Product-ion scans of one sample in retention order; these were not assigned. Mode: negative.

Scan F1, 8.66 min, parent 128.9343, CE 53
51.1576;86, 53.6130;94, 70.9717;103, 74.8647;88, 84.9437;1000, 119.8382;93

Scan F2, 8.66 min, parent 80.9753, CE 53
65.4335;839, 69.2202;847, 73.2014;780, 76.8977;1000

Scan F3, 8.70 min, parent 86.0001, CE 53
54.5724;102, 60.7393;132, 62.8268;113, 67.0956;124, 78.6000;121, 86.0002;1000

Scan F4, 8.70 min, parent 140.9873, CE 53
55.3368;486, 56.5400;468, 68.9394;570, 70.6374;483, 83.6937;531, 86.2243;543, 91.9925;1000, 101.5494;570, 126.7760;547, 139.1998;659

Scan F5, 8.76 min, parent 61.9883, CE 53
61.9883;1000

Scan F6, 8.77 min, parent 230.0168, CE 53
61.9884;280, 68.9958;1000, 69.0095;136, 69.8837;85, 69.9993;285, 91.9906;248, 112.9872;173, 113.9902;211, 124.0166;222, 167.0221;710

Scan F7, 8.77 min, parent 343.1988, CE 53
77.8949;175, 116.0732;365, 185.1669;483, 288.3038;245, 343.1997;1000

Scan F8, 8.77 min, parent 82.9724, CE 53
56.0361;750, 60.0062;1000

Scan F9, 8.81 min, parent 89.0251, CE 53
55.7278;11, 56.4422;10, 60.3345;12, 64.5917;13, 71.0140;20, 89.0250;1000

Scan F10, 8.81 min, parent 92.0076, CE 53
51.1090;875, 61.0387;846, 71.3344;949, 83.3888;1000, 89.8330;943

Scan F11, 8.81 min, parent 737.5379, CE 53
78.9594;1000

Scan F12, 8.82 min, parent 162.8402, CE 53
54.4266;60, 61.4941;54, 77.0281;57, 79.3405;62, 91.9897;76, 94.2817;61, 95.3722;59, 104.8341;65, 129.7450;65, 162.8405;1000

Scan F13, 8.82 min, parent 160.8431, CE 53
70.6098;46, 91.9923;114, 160.8434;1000

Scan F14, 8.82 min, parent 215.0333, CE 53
59.1896;494, 91.9915;1000, 96.4497;512, 97.5613;434, 111.2518;458, 129.0948;442, 176.9011;568

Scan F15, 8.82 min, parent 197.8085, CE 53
91.9908;569, 160.8433;395, 162.8405;1000, 197.8084;409

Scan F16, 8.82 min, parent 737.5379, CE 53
78.9594;1000

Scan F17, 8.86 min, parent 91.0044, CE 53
50.0173;904, 51.1425;943, 59.6474;852, 77.6345;1000

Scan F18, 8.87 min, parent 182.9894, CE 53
68.9958;1000, 112.9871;268

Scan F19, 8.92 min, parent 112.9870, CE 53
68.9959;1000

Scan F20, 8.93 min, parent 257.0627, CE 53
59.0138;439, 91.9881;507, 91.9931;1000, 185.8771;588, 203.8884;739, 211.9720;525, 213.2349;613, 220.8474;575, 257.0624;562

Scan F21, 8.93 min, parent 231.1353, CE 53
68.9959;171, 73.0410;157, 82.0667;43, 91.9909;86, 130.0886;1000, 143.1206;240, 187.1094;450, 231.1343;243

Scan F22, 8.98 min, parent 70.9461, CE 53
56.3149;567, 58.8719;556, 70.9464;1000

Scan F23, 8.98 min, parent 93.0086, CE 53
50.0087;448, 64.0063;520, 65.0144;746, 79.1063;469, 82.9786;522, 84.8673;467, 93.0103;1000

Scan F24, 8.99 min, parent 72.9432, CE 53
53.9813;764, 56.9165;877, 58.0248;793, 72.9433;1000

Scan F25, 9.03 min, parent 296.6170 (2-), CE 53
79.9578;692, 80.9657;84, 96.9611;1000, 106.9821;54, 296.6173;180, 496.2741;191

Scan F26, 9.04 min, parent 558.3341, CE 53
78.9594;1000, 79.9576;53, 91.9896;46, 96.9610;78, 283.2646;194, 284.2676;385, 509.3447;238

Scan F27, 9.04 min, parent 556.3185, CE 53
78.9594;1000, 91.9922;53, 279.2320;71, 281.2487;443, 504.3078;62, 506.3266;160, 556.3168;164

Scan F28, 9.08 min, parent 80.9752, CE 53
57.4891;798, 57.9107;776, 59.9232;770, 65.5441;1000

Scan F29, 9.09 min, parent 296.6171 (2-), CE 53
79.9578;620, 80.9657;65, 96.9611;1000, 106.9821;57, 124.0088;40, 296.6172;215, 496.2739;138, 497.2770;72

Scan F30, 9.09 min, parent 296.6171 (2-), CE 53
79.9578;704, 80.9657;67, 81.9537;117, 96.9612;1000, 98.9570;177, 106.9821;58, 496.2733;44, 497.2770;119, 498.2752;74

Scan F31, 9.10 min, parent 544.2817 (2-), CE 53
79.9577;625, 80.9656;75, 96.9611;1000, 106.9822;63, 124.0088;40, 296.6172;286, 496.2738;286, 544.2826;165

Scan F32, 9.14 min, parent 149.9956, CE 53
62.4229;738, 65.7599;934, 86.6951;1000, 97.4828;751, 147.4661;836

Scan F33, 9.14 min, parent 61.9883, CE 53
61.9884;1000

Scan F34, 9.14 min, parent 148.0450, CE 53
62.0050;340, 70.1008;375, 91.9904;1000, 121.9820;436, 128.0706;471, 148.0456;457

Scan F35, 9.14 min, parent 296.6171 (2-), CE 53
79.9577;701, 80.9656;73, 81.9536;118, 96.9611;1000, 98.9569;172, 106.9822;51, 496.2742;46, 497.2776;131, 498.2751;75

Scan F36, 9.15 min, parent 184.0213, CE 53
68.9958;1000, 69.9991;619, 97.1351;88, 113.9907;106, 119.9417;89, 127.9981;86, 162.8261;93, 174.1151;88, 174.1311;109

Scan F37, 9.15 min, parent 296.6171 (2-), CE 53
79.9578;782, 80.9658;62, 81.9537;355, 96.9611;1000, 98.9569;510, 98.9653;79, 106.9820;57, 298.1176;67, 496.2757;68, 498.2758;127

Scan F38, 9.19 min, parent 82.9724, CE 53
53.1399;695, 53.1951;778, 55.2241;729, 55.6899;731, 69.2366;901, 75.3195;1000, 79.3857;838

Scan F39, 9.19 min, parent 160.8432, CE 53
160.8434;1000

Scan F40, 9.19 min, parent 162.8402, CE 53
58.9921;6, 110.9356;7, 160.1897;9, 162.8405;1000

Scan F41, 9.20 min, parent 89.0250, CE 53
54.3382;18, 71.0141;38, 86.7663;16, 87.0096;19, 89.0251;1000

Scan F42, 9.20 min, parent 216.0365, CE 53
55.1521;767, 56.6337;748, 57.7248;860, 63.7521;955, 144.3123;1000, 145.2889;914

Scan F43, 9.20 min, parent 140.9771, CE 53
54.7212;189, 56.6160;169, 61.6445;227, 70.9464;1000, 83.5275;203, 85.4952;199

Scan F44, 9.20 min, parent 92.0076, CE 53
50.2082;723, 50.6577;723, 50.7409;704, 51.3540;719, 52.5488;1000, 52.8077;791, 53.7153;819, 61.0143;924, 62.5112;809, 80.6296;861

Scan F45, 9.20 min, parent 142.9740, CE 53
72.9434;1000, 91.9898;415, 110.0211;303, 139.1777;316

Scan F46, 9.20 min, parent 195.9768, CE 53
70.9464;136, 72.9436;98, 160.8434;1000

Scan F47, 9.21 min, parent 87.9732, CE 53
51.4588;916, 57.8335;876, 79.0641;1000

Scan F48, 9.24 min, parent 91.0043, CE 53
66.9939;894, 80.9909;1000

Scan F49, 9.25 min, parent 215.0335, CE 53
59.0139;183, 71.0137;151, 91.9889;181, 91.9941;153, 108.9925;131, 215.0336;1000

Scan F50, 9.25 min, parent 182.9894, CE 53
68.9958;1000, 112.9871;235

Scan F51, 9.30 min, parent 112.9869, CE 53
68.9958;1000

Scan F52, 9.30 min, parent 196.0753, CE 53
57.9712;42, 59.0137;236, 70.9462;98, 72.9433;102, 91.9928;67, 146.0833;244, 160.8434;1000

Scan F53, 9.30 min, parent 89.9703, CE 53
55.1557;766, 67.0574;864, 70.8215;825, 71.5836;873, 86.6894;1000

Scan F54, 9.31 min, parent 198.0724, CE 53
59.0139;49, 72.9434;65, 146.0837;54, 160.8433;338, 162.8405;1000

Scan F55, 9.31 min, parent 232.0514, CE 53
56.9310;452, 59.0138;615, 65.9290;421, 91.9891;696, 91.9942;749, 99.9268;1000, 119.1530;497, 146.0837;722, 220.1501;487

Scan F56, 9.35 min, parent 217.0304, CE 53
71.0145;361, 91.9889;491, 91.9939;342, 153.9392;287, 217.0311;1000

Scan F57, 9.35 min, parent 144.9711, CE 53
55.9228;336, 64.0297;421, 72.9435;1000, 75.9889;397, 115.0688;552, 118.8538;427

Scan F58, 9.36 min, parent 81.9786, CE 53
53.1179;854, 57.8647;951, 69.7588;1000

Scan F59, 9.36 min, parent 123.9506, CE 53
51.4494;383, 55.7353;439, 59.7875;400, 70.9462;1000, 71.5088;471, 77.2126;477, 86.7731;496, 91.9925;791, 107.6567;530, 121.6087;487

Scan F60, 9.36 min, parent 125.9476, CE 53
50.2558;340, 55.8679;390, 60.6865;377, 64.3885;401, 72.9433;740, 83.2201;383, 88.2218;374, 91.9906;1000, 101.7953;460

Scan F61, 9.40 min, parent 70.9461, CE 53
60.0834;269, 60.4210;263, 70.9465;1000

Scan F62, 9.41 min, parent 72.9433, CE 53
72.9433;1000

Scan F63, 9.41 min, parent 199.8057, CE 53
56.8891;123, 63.0281;94, 77.9813;111, 83.9827;105, 89.9238;105, 91.9928;172, 162.8403;838, 164.8375;1000, 199.8057;451

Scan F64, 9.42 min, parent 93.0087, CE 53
56.1753;496, 71.5617;517, 73.8522;653, 93.0103;1000

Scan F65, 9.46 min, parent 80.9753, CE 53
59.8698;1000, 64.8948;898

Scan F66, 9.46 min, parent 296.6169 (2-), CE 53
79.9578;661, 80.9656;54, 96.9611;1000, 106.9825;50, 124.0091;48, 296.6167;73, 366.7638;43, 496.2712;172

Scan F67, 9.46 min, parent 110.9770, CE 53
80.9656;1000

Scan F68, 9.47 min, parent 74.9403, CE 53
74.9409;208, 75.0091;1000

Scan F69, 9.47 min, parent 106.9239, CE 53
58.6498;745, 62.0027;827, 72.7415;725, 73.7438;756, 80.3741;1000, 81.8597;751, 88.9433;896, 91.4767;977, 93.5699;807

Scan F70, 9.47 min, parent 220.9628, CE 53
68.9959;1000, 73.0410;184, 91.9924;121, 106.0725;55, 112.9869;281, 129.8558;48, 152.8873;53, 164.0730;69, 182.9893;63, 195.9741;58

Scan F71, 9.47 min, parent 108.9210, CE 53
50.8747;1000, 51.6932;774, 55.5502;874, 82.5921;938

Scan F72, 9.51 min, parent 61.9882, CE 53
61.9883;1000

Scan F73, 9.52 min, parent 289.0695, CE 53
60.9786;268, 80.9654;439, 91.9936;473, 214.9140;514, 216.9105;352, 240.0925;349, 289.0703;1000

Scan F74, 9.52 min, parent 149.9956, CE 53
91.9930;345, 108.8888;400, 114.1145;386, 149.9952;1000

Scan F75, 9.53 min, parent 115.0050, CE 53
68.9958;206, 71.0142;1000, 71.9238;222, 91.9903;532

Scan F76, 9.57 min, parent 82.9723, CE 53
51.9406;207, 55.9132;257, 66.9593;1000

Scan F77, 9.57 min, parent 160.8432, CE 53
160.0039;7, 160.8435;1000

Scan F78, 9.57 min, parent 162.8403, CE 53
74.8914;5, 162.8405;1000

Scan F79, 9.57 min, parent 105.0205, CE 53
59.0138;284, 72.9933;337, 75.0091;267, 105.0206;1000

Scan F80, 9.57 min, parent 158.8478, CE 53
50.8387;67, 57.8427;68, 62.1404;91, 68.9959;94, 72.2844;64, 72.6689;68, 91.9899;88, 124.7180;97, 131.6205;95, 158.8478;1000

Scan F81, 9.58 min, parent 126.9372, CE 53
53.5373;47, 58.5731;45, 64.7239;43, 82.9465;1000, 91.9929;80

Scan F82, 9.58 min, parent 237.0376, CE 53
58.0297;577, 58.9961;551, 66.0037;351, 68.0383;398, 74.9705;402, 76.9529;563, 92.9850;539, 143.0479;1000, 158.9561;426, 164.8218;469

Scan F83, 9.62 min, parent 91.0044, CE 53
51.2368;762, 57.1351;923, 67.4269;1000

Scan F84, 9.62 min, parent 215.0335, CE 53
59.0137;308, 69.0620;210, 91.9919;287, 215.0337;1000

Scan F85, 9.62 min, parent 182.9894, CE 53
68.9959;1000, 112.9871;269

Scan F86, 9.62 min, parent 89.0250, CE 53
50.0678;12, 71.0139;32, 87.0094;22, 89.0251;1000

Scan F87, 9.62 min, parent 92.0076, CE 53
51.4102;874, 52.6976;1000, 62.0100;839, 64.2603;909, 71.1704;746, 88.5505;794

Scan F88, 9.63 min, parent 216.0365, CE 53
78.4039;259, 79.4928;244, 91.9922;1000, 122.9010;250, 130.4825;288

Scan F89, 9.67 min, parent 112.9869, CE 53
68.9959;1000

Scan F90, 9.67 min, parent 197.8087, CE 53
160.8434;289, 162.8406;1000, 197.8087;212

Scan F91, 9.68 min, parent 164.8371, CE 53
54.1609;18, 61.2284;27, 64.5994;22, 70.7222;20, 91.9892;33, 164.8373;1000

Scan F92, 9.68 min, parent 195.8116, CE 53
160.8433;1000, 195.8120;859

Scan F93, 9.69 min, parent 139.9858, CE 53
52.1569;82, 71.2427;93, 91.9912;94, 95.9355;1000, 112.7769;82, 139.9861;378

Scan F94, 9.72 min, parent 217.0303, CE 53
55.0238;46, 73.0410;178, 91.0626;59, 91.9878;66, 91.9928;138, 99.0036;65, 130.0888;1000, 143.1204;243, 187.1098;625

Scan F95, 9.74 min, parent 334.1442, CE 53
58.9960;470, 74.0250;1000, 87.0572;359, 91.9892;286, 100.0743;227, 181.8717;240, 316.8769;246, 334.1438;808

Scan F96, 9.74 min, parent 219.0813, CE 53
68.9958;1000, 112.9872;247, 141.1044;76, 145.9535;44, 154.9489;59, 182.9888;67

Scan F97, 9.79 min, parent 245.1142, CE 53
51.0616;400, 58.9398;376, 61.9885;509, 83.0387;441, 88.0409;633, 91.9899;745, 129.1046;1000, 130.0881;783, 216.8444;458, 245.1163;545

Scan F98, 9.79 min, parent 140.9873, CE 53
66.9362;582, 91.9879;763, 91.9930;1000, 111.1442;710, 121.8769;769

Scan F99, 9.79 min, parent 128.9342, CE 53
54.6562;131, 55.1433;167, 68.2355;163, 74.7213;133, 84.9437;1000, 98.6809;143, 109.7400;156

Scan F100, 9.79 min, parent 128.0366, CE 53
55.2974;239, 56.4168;245, 80.8270;276, 82.7113;321, 91.9902;491, 96.3685;316, 123.2081;274, 128.0367;1000

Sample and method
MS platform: Thermo Q Exactive Orbitrap
Run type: pooled QC
Sample: material: Duodenum; treatment group: Quality Control; sample source: Quality Control
Study: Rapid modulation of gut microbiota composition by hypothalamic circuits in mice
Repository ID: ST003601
